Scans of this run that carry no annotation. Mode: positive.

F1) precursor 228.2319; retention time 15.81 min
> 10 %: [92.0117, 228.2318]
≤ 10 %: [55.9992, 129.8842, 170.2169, 171.0572, 203.7655, 210.8122, 218.0503]

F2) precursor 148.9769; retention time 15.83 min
> 10 %: [79.9812, 92.0148, 105.0341, 121.0281]

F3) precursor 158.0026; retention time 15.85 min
> 10 %: [97.0080, 106.9920, 125.0024]

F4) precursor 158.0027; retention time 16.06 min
> 10 %: [97.0080, 106.9923, 125.0025]

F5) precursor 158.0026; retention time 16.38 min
> 10 %: [97.0080, 106.9922, 125.0025]

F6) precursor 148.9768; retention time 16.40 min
> 10 %: [52.9535, 82.0585, 105.0336, 121.0286, 121.9665]

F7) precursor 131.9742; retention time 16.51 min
> 10 %: [62.9299, 86.0969, 90.9036, 92.0115, 99.0038, 108.9135, 121.9663, 122.0195, 126.9241]
≤ 10 %: [100.0863, 108.9582, 110.9692, 126.9424]

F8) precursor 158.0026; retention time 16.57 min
> 10 %: [97.0080, 106.9922, 125.0025]

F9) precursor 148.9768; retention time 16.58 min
> 10 %: [51.0344, 62.0252, 65.0396, 121.0284]

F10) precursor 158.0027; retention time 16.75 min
> 10 %: [97.0081, 106.9921, 125.0026]

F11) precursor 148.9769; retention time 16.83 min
> 10 %: [65.0394, 93.0340, 121.0283, 131.0493]

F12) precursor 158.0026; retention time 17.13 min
> 10 %: [97.0080, 106.9921, 125.0024]

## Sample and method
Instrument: Q Exactive
Material: sewage sludge
Method: iterative inclusion list acquisition
Data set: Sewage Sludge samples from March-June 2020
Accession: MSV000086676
